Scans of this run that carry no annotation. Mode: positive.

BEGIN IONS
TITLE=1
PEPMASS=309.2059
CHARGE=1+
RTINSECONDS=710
58.965 100
68.942 8
81.094 11
82.980 8
83.971 6
85.104 7
95.042 9
97.035 5
98.994 6
102.070 7
106.985 8
109.059 6
110.995 7
117.119 8
120.996 4
123.136 34
128.974 5
133.029 11
135.003 18
137.142 4
145.153 5
149.104 4
163.186 4
164.963 5
202.123 15
207.180 6
249.267 7
291.253 9
END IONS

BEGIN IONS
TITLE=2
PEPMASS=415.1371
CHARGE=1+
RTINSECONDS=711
117.953 6
118.900 100
129.135 4
133.144 24
135.145 40
END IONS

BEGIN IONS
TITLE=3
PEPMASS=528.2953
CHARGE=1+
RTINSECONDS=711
87.030 3
89.078 4
114.079 100
119.002 20
133.060 5
135.059 7
END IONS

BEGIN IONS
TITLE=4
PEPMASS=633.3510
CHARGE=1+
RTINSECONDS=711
119.095 6
123.032 23
135.960 15
136.919 6
152.093 8
182.058 6
202.078 17
216.070 100
218.120 9
251.016 7
321.042 11
326.231 9
391.725 6
392.098 6
413.773 6
416.156 6
419.143 46
437.152 20
439.270 6
453.156 23
531.566 7
533.943 9
539.366 9
549.515 8
567.088 8
587.165 6
597.203 20
615.068 10
END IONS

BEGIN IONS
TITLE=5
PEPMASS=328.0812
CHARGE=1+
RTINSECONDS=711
56.990 8
69.061 8
71.046 8
72.984 5
80.951 10
84.071 6
85.093 7
90.985 8
95.004 5
98.937 24
111.047 4
123.151 17
137.146 5
143.041 5
144.990 5
150.989 4
196.230 10
202.047 9
209.120 4
215.958 6
221.074 71
225.064 35
227.217 5
228.136 5
230.284 5
239.061 100
268.074 5
293.235 5
END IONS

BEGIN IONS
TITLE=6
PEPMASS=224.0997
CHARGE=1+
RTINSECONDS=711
56.991 5
69.028 4
73.027 15
73.898 8
75.025 4
82.075 3
82.988 3
87.050 3
90.986 7
91.926 5
96.045 5
117.938 3
121.985 5
125.067 4
130.010 4
136.154 5
146.138 4
148.995 50
149.980 100
164.114 5
167.068 3
168.003 8
178.008 13
180.052 3
182.145 3
206.093 5
208.997 10
219.106 4
END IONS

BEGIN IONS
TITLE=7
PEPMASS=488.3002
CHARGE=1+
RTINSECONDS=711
74.074 43
75.070 13
75.971 11
81.008 3
99.052 10
102.023 5
107.075 2
111.100 3
119.054 100
120.071 34
121.096 7
123.008 3
129.033 3
132.962 8
135.026 16
136.125 8
147.167 4
202.028 3
282.239 2
327.124 3
395.196 3
413.218 2
416.257 5
419.952 3
449.937 2
473.162 4
END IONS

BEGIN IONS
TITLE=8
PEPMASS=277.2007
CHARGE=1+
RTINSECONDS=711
56.984 64
80.994 24
95.076 20
98.899 7
109.122 22
121.044 14
123.081 12
126.970 8
131.133 8
133.023 100
147.084 9
149.118 13
156.878 20
159.084 22
161.102 28
162.994 8
163.988 8
165.166 28
171.080 60
173.092 14
174.994 13
179.062 18
189.076 10
193.069 14
203.081 30
221.054 81
231.109 9
235.111 88
END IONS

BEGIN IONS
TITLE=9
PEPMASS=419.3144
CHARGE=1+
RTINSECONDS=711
56.943 20
71.031 18
72.018 15
80.943 14
83.019 10
85.047 20
121.057 10
123.061 10
125.109 9
149.019 16
151.047 12
152.963 23
171.172 100
172.083 62
179.162 11
202.115 10
250.122 11
257.282 12
287.182 95
305.217 9
321.033 9
369.931 13
375.303 12
385.259 14
386.302 11
393.194 9
402.770 10
403.236 32
END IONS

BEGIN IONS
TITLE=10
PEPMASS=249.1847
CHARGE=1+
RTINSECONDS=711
54.935 13
56.961 23
57.945 21
59.015 12
79.021 32
81.020 100
82.935 12
84.022 21
86.932 13
90.859 10
98.983 41
101.123 55
104.969 25
119.051 12
123.161 19
138.056 17
144.962 22
159.110 15
160.986 19
162.059 26
193.211 10
193.899 14
194.245 15
202.104 32
204.124 26
208.143 13
221.932 21
231.881 48
END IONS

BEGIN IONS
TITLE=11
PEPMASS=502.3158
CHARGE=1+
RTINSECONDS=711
88.079 100
89.049 21
119.088 16
120.150 7
120.971 3
135.102 3
299.038 4
416.205 2
END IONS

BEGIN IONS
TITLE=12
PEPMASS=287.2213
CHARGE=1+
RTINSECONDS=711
54.939 3
69.022 14
81.064 3
84.035 3
85.022 5
86.068 4
98.967 11
111.066 7
111.996 6
113.005 4
121.054 4
124.969 3
135.017 14
136.018 10
143.188 3
147.110 3
161.048 4
161.841 4
162.932 3
170.991 3
173.044 4
174.083 4
174.984 3
199.114 5
201.050 51
202.044 100
213.171 3
269.147 11
END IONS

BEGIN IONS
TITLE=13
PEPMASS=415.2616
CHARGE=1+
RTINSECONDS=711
71.047 2
108.131 3
117.990 20
129.139 9
133.146 57
135.104 100
147.063 5
151.014 3
END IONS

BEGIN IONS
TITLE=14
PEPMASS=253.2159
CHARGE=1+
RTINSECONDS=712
54.946 21
56.938 56
69.011 28
81.060 41
83.004 33
84.945 16
93.004 16
95.020 49
99.030 100
105.041 23
109.001 27
111.033 18
118.980 19
121.055 16
123.035 41
125.069 13
137.100 18
141.071 52
151.034 21
154.910 16
179.013 83
189.138 13
193.175 21
197.097 80
207.144 24
211.149 17
229.040 29
235.035 70
END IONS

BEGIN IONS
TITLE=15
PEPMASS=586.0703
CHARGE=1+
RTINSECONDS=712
69.059 6
81.019 4
84.049 4
98.002 3
102.097 3
112.006 15
119.079 3
123.155 7
123.870 3
130.083 100
133.065 3
172.057 11
184.206 4
202.060 7
216.046 3
322.995 2
348.779 3
360.053 3
412.081 3
436.827 4
443.122 5
464.169 3
481.122 3
486.283 5
515.171 6
517.758 3
568.136 6
583.799 3
END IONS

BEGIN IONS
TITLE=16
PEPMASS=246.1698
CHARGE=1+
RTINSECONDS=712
55.000 22
56.916 8
57.914 12
68.957 49
73.046 8
81.025 10
83.053 20
94.040 8
97.036 16
99.108 13
100.045 10
101.047 11
102.121 12
104.930 11
109.066 22
111.021 30
115.067 100
140.985 7
145.970 8
147.136 9
157.990 7
159.950 8
161.967 57
186.086 11
187.971 11
190.098 14
217.923 16
228.127 10
END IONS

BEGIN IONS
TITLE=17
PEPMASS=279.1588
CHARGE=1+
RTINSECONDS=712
55.001 7
57.036 22
61.013 16
69.048 38
71.038 3
73.005 4
81.046 6
83.064 15
85.066 17
87.055 3
91.059 11
99.040 4
105.103 2
107.103 60
109.049 2
111.051 11
119.074 9
129.067 6
135.049 100
146.992 4
END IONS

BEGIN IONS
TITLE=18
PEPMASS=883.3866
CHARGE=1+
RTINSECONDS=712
97.034 4
119.100 4
184.125 9
186.080 4
206.777 6
319.008 4
328.940 5
359.687 4
380.944 4
394.400 4
437.207 100
437.854 6
438.260 7
453.216 48
467.190 4
469.210 5
469.510 13
495.514 4
498.893 5
517.234 4
582.027 4
584.463 5
633.126 5
667.544 5
711.519 4
745.433 5
825.226 4
865.272 6
END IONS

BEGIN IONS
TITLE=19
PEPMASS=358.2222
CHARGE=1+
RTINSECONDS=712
54.932 6
99.119 100
135.072 2
161.056 4
191.108 21
225.050 5
269.158 13
END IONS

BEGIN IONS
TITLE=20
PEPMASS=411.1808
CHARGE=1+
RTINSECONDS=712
80.923 8
107.072 11
111.133 21
119.021 9
120.959 34
122.969 15
133.045 100
144.904 7
151.167 10
199.014 6
201.038 8
209.106 11
213.011 12
225.063 10
231.002 10
254.894 7
273.020 19
276.996 10
277.978 9
295.190 10
305.171 8
317.196 16
327.051 42
337.171 6
368.968 11
375.173 7
377.290 13
393.110 18
END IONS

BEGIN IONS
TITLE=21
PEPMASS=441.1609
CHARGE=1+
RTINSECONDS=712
59.032 4
84.035 3
99.009 17
100.019 6
102.130 13
119.066 100
120.024 54
123.102 17
127.036 3
133.054 3
143.008 3
159.014 3
184.039 6
202.078 14
216.007 13
228.212 4
284.072 5
285.344 4
291.343 3
301.021 4
314.934 3
334.772 7
335.227 17
353.359 3
392.245 4
406.176 3
407.055 4
424.232 3
END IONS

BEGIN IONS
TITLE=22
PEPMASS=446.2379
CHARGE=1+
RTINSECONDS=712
57.014 5
69.002 3
71.028 5
73.090 5
85.048 6
91.034 4
99.113 9
99.956 2
111.065 2
119.091 36
120.056 19
129.100 4
132.956 100
135.065 10
136.129 5
148.990 29
151.095 2
166.966 5
279.105 4
297.145 3
343.000 3
359.077 4
359.859 2
360.807 9
361.226 8
END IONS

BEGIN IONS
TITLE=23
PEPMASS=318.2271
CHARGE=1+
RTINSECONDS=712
56.990 12
67.088 10
81.009 16
83.068 7
84.950 7
95.099 11
97.020 8
98.956 23
102.067 15
109.082 12
111.010 18
113.030 100
123.161 14
125.038 6
129.020 11
141.067 9
143.065 11
144.915 7
147.973 11
149.136 6
153.072 7
154.974 6
184.159 15
202.148 15
258.130 6
265.022 9
284.966 7
300.372 13
END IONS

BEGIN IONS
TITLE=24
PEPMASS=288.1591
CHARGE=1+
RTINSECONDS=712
57.009 21
69.035 12
72.980 20
74.092 9
85.048 12
86.050 24
95.035 11
98.990 9
100.056 9
102.063 31
109.016 8
111.092 12
112.081 11
116.015 100
123.078 13
135.041 12
137.015 11
159.028 21
201.040 11
202.029 31
202.991 47
213.876 9
215.163 16
217.977 9
225.071 10
260.147 9
270.209 19
271.142 9
END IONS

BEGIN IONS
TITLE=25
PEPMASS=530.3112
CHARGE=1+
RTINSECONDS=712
58.065 3
71.070 2
72.036 2
80.958 5
89.025 7
114.015 11
114.988 6
116.043 100
119.103 19
123.100 5
133.049 5
135.103 2
166.047 2
184.035 4
284.839 4
355.177 2
369.291 14
383.264 2
415.506 3
457.086 2
474.411 2
477.283 3
512.536 3
END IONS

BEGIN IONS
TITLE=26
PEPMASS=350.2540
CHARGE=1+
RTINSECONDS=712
57.004 35
81.042 54
84.102 20
85.102 17
101.089 100
102.057 66
109.027 24
119.105 40
123.085 95
133.083 52
143.047 51
172.058 21
173.111 17
184.139 34
187.968 18
189.074 30
193.091 25
199.154 20
202.028 75
219.205 24
228.049 54
245.015 16
284.053 15
302.074 18
315.204 26
317.744 21
333.112 50
334.954 20
END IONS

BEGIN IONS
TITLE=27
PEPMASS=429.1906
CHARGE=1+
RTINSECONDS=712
69.083 2
73.050 4
81.081 3
91.099 4
99.058 10
111.037 2
119.092 13
129.062 3
133.035 100
149.079 6
167.056 2
203.156 4
204.029 5
205.168 3
279.141 4
341.112 2
359.038 17
END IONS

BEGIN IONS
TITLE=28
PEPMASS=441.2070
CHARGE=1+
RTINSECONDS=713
99.088 15
119.148 100
120.154 2
133.140 3
134.974 2
352.161 6
END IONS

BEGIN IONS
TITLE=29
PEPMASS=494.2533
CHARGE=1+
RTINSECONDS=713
68.957 7
80.082 100
81.080 7
83.964 4
102.060 5
105.060 4
119.126 75
119.988 16
129.073 5
133.038 6
134.015 5
135.079 18
146.990 7
178.951 4
184.057 7
202.155 12
207.134 4
223.196 3
246.138 4
251.041 10
272.211 3
280.213 3
284.708 9
285.100 9
334.775 7
398.867 4
431.334 4
476.191 7
END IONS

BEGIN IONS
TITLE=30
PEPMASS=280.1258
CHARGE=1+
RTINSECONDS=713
55.034 3
56.958 24
57.995 8
68.988 10
72.916 2
81.075 7
83.118 8
84.963 3
97.099 4
101.015 9
115.079 2
122.003 2
123.082 3
129.104 6
132.974 10
133.971 4
135.064 2
136.062 4
145.074 3
148.962 70
149.996 100
171.088 2
206.897 5
207.218 3
220.148 4
221.130 5
238.251 4
252.035 3
END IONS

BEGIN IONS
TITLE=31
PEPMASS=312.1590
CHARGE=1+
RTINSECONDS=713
56.919 15
68.961 10
72.963 19
85.937 6
91.052 22
95.132 6
100.970 6
102.984 6
109.088 6
111.980 31
121.075 9
123.104 7
140.972 18
160.928 12
169.069 45
175.113 6
197.146 17
198.984 12
221.089 29
222.100 61
225.045 22
225.982 16
227.100 100
239.069 21
240.011 67
249.146 13
294.067 6
295.075 15
END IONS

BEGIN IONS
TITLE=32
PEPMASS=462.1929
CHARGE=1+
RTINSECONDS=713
73.038 14
91.040 10
119.118 16
120.033 9
121.161 2
133.068 5
135.044 3
149.003 14
166.994 12
223.038 3
225.127 6
241.094 2
340.945 25
342.827 3
358.355 8
358.978 100
429.119 35
445.075 5
END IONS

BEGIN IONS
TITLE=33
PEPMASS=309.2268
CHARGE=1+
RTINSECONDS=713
57.021 10
69.001 6
71.102 4
72.977 16
83.104 6
85.010 5
91.039 16
95.020 8
97.123 5
109.050 6
111.051 4
121.106 3
123.144 4
133.126 5
135.080 3
136.848 3
161.111 5
179.121 3
219.176 3
221.036 83
225.057 40
227.022 8
237.109 7
239.011 100
251.146 4
265.082 4
275.150 3
293.211 11
END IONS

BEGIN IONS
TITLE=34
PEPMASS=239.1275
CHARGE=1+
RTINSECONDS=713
54.946 15
56.960 26
59.046 10
68.979 20
70.943 12
73.046 28
81.095 15
83.114 11
84.998 11
89.117 25
91.042 45
95.058 32
97.005 13
104.968 33
119.022 14
121.137 10
123.025 20
133.060 16
137.047 11
149.048 9
163.073 14
164.943 17
175.026 9
179.110 12
193.056 15
196.970 12
207.056 18
221.009 100
END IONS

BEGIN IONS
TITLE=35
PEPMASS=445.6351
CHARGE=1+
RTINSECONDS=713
57.002 6
71.068 13
81.059 4
84.055 5
98.992 6
110.939 3
121.149 5
123.122 11
139.139 12
139.960 7
167.111 5
184.168 9
185.045 20
186.000 10
202.117 10
203.127 100
204.099 61
209.005 5
234.130 5
245.021 3
284.710 8
285.295 5
302.195 3
334.778 10
335.171 4
345.694 4
370.746 3
412.236 5
END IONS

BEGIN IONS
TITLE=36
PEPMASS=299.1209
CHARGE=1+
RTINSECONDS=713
54.971 12
56.971 21
69.036 11
71.028 8
81.067 19
83.062 17
85.040 10
91.018 6
95.009 10
101.139 7
109.110 11
111.091 7
116.995 8
119.054 8
121.054 6
132.990 58
134.089 24
135.157 38
145.091 8
163.044 8
164.968 23
195.096 7
239.187 11
253.138 8
263.285 8
281.099 100
283.150 9
284.841 7
END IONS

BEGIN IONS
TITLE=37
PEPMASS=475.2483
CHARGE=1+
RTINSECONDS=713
59.971 22
61.003 4
72.934 2
81.094 2
91.028 5
119.124 100
120.048 25
121.123 3
122.986 8
129.039 3
133.093 10
135.095 13
136.074 7
158.999 5
164.981 2
172.056 6
216.075 2
245.297 2
282.158 3
321.925 3
334.939 2
392.165 3
404.154 3
412.940 3
415.191 4
416.203 5
439.391 3
457.248 5
END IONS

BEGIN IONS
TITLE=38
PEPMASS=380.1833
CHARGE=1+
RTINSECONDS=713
70.990 5
82.037 4
85.072 6
93.068 4
97.052 6
100.087 3
101.113 3
105.086 4
109.099 4
115.094 3
121.151 3
123.061 11
124.162 31
136.070 100
137.980 3
142.928 3
179.049 4
215.874 3
239.136 22
246.932 4
251.125 6
286.325 11
290.326 5
320.290 4
344.303 4
352.308 7
362.281 10
363.275 5
END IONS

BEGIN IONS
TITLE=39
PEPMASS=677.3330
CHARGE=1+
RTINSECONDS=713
119.014 8
144.942 3
185.946 3
201.204 4
216.014 4
217.099 4
259.840 4
263.160 100
281.112 3
297.989 4
298.946 3
373.261 2
400.854 3
411.969 4
421.673 3
436.761 3
437.137 17
437.494 6
449.260 3
453.204 3
466.924 3
509.240 6
511.246 3
545.716 3
562.944 4
567.278 4
572.269 4
659.097 3
END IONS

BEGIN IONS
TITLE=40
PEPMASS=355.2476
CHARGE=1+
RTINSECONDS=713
57.064 7
73.002 78
74.940 4
81.034 3
91.021 70
95.130 5
97.089 3
111.042 4
113.039 2
119.093 3
123.111 5
133.066 4
137.161 2
143.133 2
149.163 3
165.017 4
191.057 9
213.121 3
249.316 5
259.073 3
266.936 4
268.874 14
269.278 3
284.992 100
295.073 4
319.197 3
327.106 2
337.159 3
END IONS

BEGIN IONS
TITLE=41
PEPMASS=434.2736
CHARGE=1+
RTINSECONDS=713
68.951 4
81.100 2
83.109 2
84.980 2
107.142 2
108.117 3
111.125 3
119.112 100
120.081 87
121.033 31
121.921 5
123.107 3
129.140 3
130.016 3
135.084 33
136.089 37
136.977 14
137.986 3
149.047 2
202.080 4
283.124 3
335.198 4
417.201 2
418.103 4
END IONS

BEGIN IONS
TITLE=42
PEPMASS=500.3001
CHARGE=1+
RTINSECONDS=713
58.943 6
83.962 4
86.095 100
88.946 8
102.067 3
117.103 8
119.089 18
123.067 4
132.995 5
175.135 4
177.088 5
180.079 3
185.240 3
201.091 4
203.025 3
236.976 3
284.994 3
289.222 3
315.061 3
357.115 4
366.217 3
425.165 3
429.364 5
446.988 3
453.119 6
454.201 27
465.188 4
472.223 3
END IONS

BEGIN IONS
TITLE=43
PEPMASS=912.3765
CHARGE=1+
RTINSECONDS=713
146.026 7
157.074 9
201.970 6
298.008 6
298.805 7
328.816 7
332.863 8
353.229 7
363.100 10
416.874 21
437.102 100
437.486 30
451.138 9
452.124 34
452.976 9
462.250 5
495.229 6
498.215 8
527.825 14
529.353 14
611.008 7
616.264 7
620.219 6
729.729 9
742.230 7
769.185 11
866.207 8
868.513 6
END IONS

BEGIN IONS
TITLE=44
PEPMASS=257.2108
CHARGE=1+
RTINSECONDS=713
54.985 26
56.979 67
71.071 32
81.058 37
83.019 28
85.078 45
95.130 49
99.072 21
104.971 25
107.066 20
107.972 100
109.051 46
121.081 56
122.079 21
133.057 26
136.089 38
141.040 30
142.095 38
145.106 27
151.048 19
157.010 19
158.972 39
161.149 30
185.130 32
197.172 41
201.141 27
211.172 27
239.184 31
END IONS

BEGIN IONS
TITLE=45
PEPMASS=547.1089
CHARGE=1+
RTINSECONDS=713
116.010 3
119.120 14
123.058 4
132.098 4
133.069 100
134.100 49
135.081 4
141.086 4
143.000 3
171.094 3
183.967 4
199.101 2
231.941 2
285.203 2
319.870 3
326.066 3
341.098 5
382.299 3
397.952 7
400.324 3
411.203 2
423.667 4
426.341 3
437.092 4
446.016 6
490.227 2
503.459 3
509.275 3
END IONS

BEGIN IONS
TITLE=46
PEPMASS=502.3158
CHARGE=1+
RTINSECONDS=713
72.949 3
74.040 8
86.121 3
87.986 86
89.064 35
90.092 100
101.994 4
108.074 6
119.110 49
119.969 12
121.001 7
123.019 5
135.008 8
142.116 4
149.056 7
167.065 5
174.127 5
202.118 4
216.082 3
282.101 4
296.962 3
300.078 6
334.885 4
409.942 4
415.150 4
444.287 5
468.370 3
469.146 5
END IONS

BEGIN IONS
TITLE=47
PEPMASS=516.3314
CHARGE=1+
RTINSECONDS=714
85.084 7
86.027 2
102.122 100
103.136 28
119.103 21
120.126 9
123.079 4
135.027 3
202.041 4
225.151 2
416.304 4
469.172 2
471.134 3
END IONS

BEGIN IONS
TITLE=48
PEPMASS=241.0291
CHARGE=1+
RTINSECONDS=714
54.969 63
56.974 84
66.952 33
69.099 78
71.029 42
81.101 40
85.030 30
93.036 28
105.057 42
107.063 33
109.080 63
111.045 44
121.046 100
123.101 47
135.152 41
138.996 28
147.061 27
149.046 30
156.971 41
171.141 30
181.205 39
185.041 47
195.096 29
197.066 22
199.099 33
205.101 26
213.223 26
223.130 78
END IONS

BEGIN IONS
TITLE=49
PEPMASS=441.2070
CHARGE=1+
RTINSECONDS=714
99.052 16
100.056 7
102.034 13
117.039 4
119.097 100
120.104 69
123.035 12
124.032 4
132.987 3
135.961 2
166.128 4
184.032 6
202.060 10
216.124 13
217.078 5
233.909 3
234.785 3
242.098 2
250.146 4
284.223 3
285.218 3
323.357 5
335.218 26
353.011 7
389.453 2
392.301 8
406.795 3
424.185 3
END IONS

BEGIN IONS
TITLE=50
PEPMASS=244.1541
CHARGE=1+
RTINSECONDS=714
54.964 77
56.999 10
58.050 6
69.017 10
72.894 24
83.065 100
84.945 12
87.043 7
102.885 7
112.003 13
113.056 5
123.024 9
129.895 11
131.943 8
133.972 5
140.996 5
157.993 9
159.958 45
161.934 5
163.112 6
180.130 9
188.047 6
209.149 7
213.975 9
215.756 6
216.092 14
226.095 17
234.003 6
END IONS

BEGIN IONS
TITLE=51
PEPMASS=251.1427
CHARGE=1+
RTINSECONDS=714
57.004 16
58.957 100
68.975 3
81.101 6
92.979 3
95.091 10
96.958 4
98.924 27
104.965 4
107.114 5
109.075 5
117.044 6
120.056 12
123.041 4
135.048 5
137.106 4
149.005 34
152.965 9
163.104 5
175.059 5
177.018 3
191.096 4
192.984 7
195.044 3
208.127 5
209.140 4
223.162 5
233.161 15
END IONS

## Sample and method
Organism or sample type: Homo sapiens
MS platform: Orbitrap Eclipse
Preparation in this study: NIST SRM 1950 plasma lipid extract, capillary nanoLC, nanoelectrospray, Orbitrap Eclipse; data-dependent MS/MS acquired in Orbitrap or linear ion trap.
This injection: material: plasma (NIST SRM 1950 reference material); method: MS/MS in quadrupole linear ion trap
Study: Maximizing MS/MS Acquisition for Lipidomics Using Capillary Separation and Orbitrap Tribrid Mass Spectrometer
